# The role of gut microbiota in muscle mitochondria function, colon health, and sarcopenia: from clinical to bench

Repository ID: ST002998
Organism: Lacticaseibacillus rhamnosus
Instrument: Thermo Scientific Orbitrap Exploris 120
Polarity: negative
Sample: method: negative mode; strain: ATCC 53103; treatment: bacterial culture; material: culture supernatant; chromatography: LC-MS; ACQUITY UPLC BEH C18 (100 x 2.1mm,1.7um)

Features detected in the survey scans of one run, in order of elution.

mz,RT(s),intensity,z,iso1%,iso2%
172.1,4,4.5e4,-,-,-
441.0,4,9.8e3,-,-,-
132.0,6,1.2e4,-,-,-
289.9,6,1.1e4,-,-,-
587.8,6,9.6e3,-,-,-
200.0,6,9.5e3,-,-,-
207.1,7,3.2e4,-,-,-
276.0,7,7.1e3,-,-,-
283.3,8,3.5e5,-,-,-
256.2,8,1.1e5,-,-,-
159.0,8,2.7e4,-,-,-
242.1,8,1.6e4,-,-,-
684.1,8,8.2e3,-,-,-
316.0,9,1.2e4,-,-,-
261.0,11,8.7e3,-,-,-
302.9,11,7.0e3,-,-,-
200.1,12,1.2e4,-,-,-
284.3,13,8.2e4,-,-,-
365.2,13,8.0e4,-,-,-
296.1,13,3.9e4,-,-,-
447.2,15,6.2e5,-,-,-
80.0,15,4.2e5,-,-,-
172.0,16,1.5e6,-,-,-
309.0,16,1.2e6,-,-,-
259.1,16,1.3e6,-,-,-
275.1,16,1.0e6,-,-,-
91.0,17,1.0e6,-,-,-
242.0,18,8.5e5,-,-,-
257.1,18,8.3e5,-,-,-
135.9,18,6.6e5,-,-,-
81.0,18,5.1e5,-,-,-
169.0,18,3.6e5,-,-,-
249.0,18,1.4e6,-,-,-
85.0,18,1.2e6,-,-,-
177.1,18,7.1e5,-,-,-
253.0,18,2.5e5,-,-,-
399.0,19,7.0e5,-,-,-
171.0,19,4.8e5,-,-,-
207.0,19,2.7e5,-,-,-
276.1,20,1.5e6,-,-,-
214.1,20,1.4e6,-,-,-
251.0,20,1.4e6,-,-,-
248.1,20,1.3e6,-,-,-
235.0,20,1.1e6,-,-,-
170.1,20,7.6e5,-,-,-
377.2,20,6.7e5,-,-,-
301.2,20,6.6e5,-,-,-
209.1,20,5.7e5,-,-,-
309.2,20,5.2e5,-,-,-
135.0,20,4.1e5,-,-,-
236.1,20,4.0e5,-,-,-
193.1,20,3.9e5,-,-,-
429.0,20,3.2e5,-,-,-
341.2,20,3.0e5,-,-,-
317.1,20,2.0e5,-,-,-
96.0,20,2.0e5,-,-,-
287.0,20,1.3e5,-,-,-
200.1,20,1.5e6,-,-,-
166.1,20,1.4e6,-,-,-
171.1,20,1.4e6,-,-,-
269.2,20,1.2e6,-,-,-
196.0,20,1.0e6,-,-,-
129.1,20,7.8e5,-,-,-
997.6,20,7.7e5,-,-,-
314.2,20,7.4e5,-,-,-
953.6,20,7.2e5,1,40,-
307.2,20,7.0e5,-,-,-
277.1,20,6.1e5,-,-,-
234.1,20,6.0e5,-,-,-
167.0,20,5.9e5,-,-,-
909.5,20,5.7e5,1,47,-
241.1,20,5.7e5,-,-,-
178.1,20,4.3e5,-,-,-
138.0,20,3.4e5,-,-,-
869.6,20,3.0e5,-,-,-
173.0,20,3.0e5,-,-,-
1129.7,20,2.9e5,-,-,-
337.2,20,2.8e5,-,-,-
1174.8,20,2.6e5,-,-,-
866.5,20,2.5e5,-,-,-
936.6,20,2.5e5,-,-,-
162.1,20,2.0e5,-,-,-
98.0,21,1.0e6,-,-,-
210.0,21,9.2e5,-,-,-
275.1,21,5.2e5,-,-,-
362.1,21,3.4e5,-,-,-
219.0,21,2.0e5,-,-,-
197.1,22,9.8e5,-,-,-
319.1,22,5.4e5,-,-,-
141.0,22,1.1e6,-,-,-
865.5,22,4.9e5,-,-,-
77.0,22,1.5e5,-,-,-
689.4,23,1.5e6,1,31,-
733.4,23,1.2e6,1,45,-
777.4,23,9.4e5,1,40,-
821.4,23,6.8e5,1,48,-
149.0,23,6.8e5,-,-,-
649.4,23,4.0e5,-,-,-
760.4,23,3.5e5,1,44,-
737.4,23,2.9e5,-,-,-
781.5,23,2.3e5,-,-,-
892.5,23,1.3e5,-,-,-
645.3,24,1.5e6,1,31,-
601.3,24,1.0e6,1,32,-
557.3,24,6.8e5,1,32,-
252.0,24,5.1e5,-,-,-
672.3,24,4.6e5,-,-,-
693.4,24,4.3e5,-,-,-
605.3,24,4.2e5,-,-,-
716.4,24,3.8e5,-,-,-
628.3,24,3.2e5,1,62,-
513.3,24,2.7e5,-,-,-
804.4,24,2.4e5,1,56,-
584.3,24,2.2e5,-,-,-
848.5,24,1.5e5,-,-,-
541.4,24,1.1e5,-,-,-
278.1,24,8.7e5,-,-,-
309.3,25,1.3e6,-,-,-
237.0,25,1.2e6,-,-,-
244.1,25,9.9e5,-,-,-
363.3,25,4.7e5,-,-,-
867.5,25,1.1e5,-,-,-
463.3,26,1.5e6,-,-,-
267.2,26,1.5e6,-,-,-
185.0,26,8.4e5,-,-,-
232.0,26,6.8e5,-,-,-
427.3,26,6.6e5,-,-,-
381.1,26,4.7e5,-,-,-
210.1,26,3.5e5,-,-,-
307.2,26,3.2e5,-,-,-
443.3,26,3.2e5,-,-,-
441.3,26,2.2e5,-,-,-
163.0,26,1.3e6,-,-,-
139.0,26,1.2e6,-,-,-
102.0,26,1.2e6,-,-,-
241.2,26,1.0e6,-,-,-
357.2,26,9.1e5,-,-,-
399.2,26,7.9e5,-,-,-
173.1,26,7.2e5,-,-,-
122.1,26,3.8e5,-,-,-
75.0,26,3.5e5,-,-,-
485.3,26,2.7e5,-,-,-
166.1,27,1.5e6,-,-,-
177.0,27,1.4e6,-,-,-
117.0,27,1.2e6,-,-,-
303.2,27,6.6e5,-,-,-
274.1,27,2.1e5,-,-,-
325.3,27,2.0e5,-,-,-
202.0,28,8.0e5,-,-,-
265.0,28,7.4e5,-,-,-
155.0,28,6.6e5,-,-,-
110.0,28,2.4e5,-,-,-
336.1,28,1.6e5,-,-,-
288.1,28,1.0e5,-,-,-
455.2,28,1.4e6,-,-,-
196.1,28,1.3e6,-,-,-
248.1,28,1.0e6,-,-,-
381.3,28,8.3e5,-,-,-
205.1,28,8.2e5,-,-,-
332.2,28,7.5e5,-,-,-
220.1,28,6.0e5,-,-,-
178.1,28,5.9e5,-,-,-
585.3,28,5.2e5,-,-,-
459.3,28,5.2e5,-,-,-
100.0,28,4.9e5,-,-,-
517.3,28,4.8e5,-,-,-
273.1,28,4.7e5,-,-,-
264.1,28,4.3e5,-,-,-
391.2,28,3.6e5,-,-,-
400.2,28,3.1e5,-,-,-
341.1,28,3.0e5,-,-,-
366.1,28,2.5e5,-,-,-
315.2,28,2.3e5,-,-,-
691.4,28,2.2e5,-,-,-
140.0,29,8.0e5,-,-,-
271.2,29,7.3e5,-,-,-
716.4,29,4.4e5,-,-,-
255.1,29,3.4e5,-,-,-
535.3,29,3.3e5,-,-,-
405.1,30,1.1e6,-,-,-
733.4,30,1.1e6,1,36,-
318.1,30,1.0e6,-,-,-
328.1,30,9.0e5,-,-,-
375.1,30,6.3e5,-,-,-
821.4,30,6.3e5,-,-,-
367.0,30,4.1e5,-,-,-
324.1,30,2.9e5,-,-,-
737.4,30,2.6e5,-,-,-
243.2,30,1.4e6,-,-,-
247.1,30,8.7e5,-,-,-
777.4,30,6.9e5,-,-,-
109.0,30,6.6e5,-,-,-
245.1,30,5.8e5,-,-,-
848.5,30,1.4e5,-,-,-
313.2,31,1.3e6,-,-,-
144.0,31,1.2e6,-,-,-
103.0,31,8.7e5,-,-,-
394.2,31,5.0e5,-,-,-
254.1,31,3.8e5,-,-,-
349.1,31,1.4e5,-,-,-
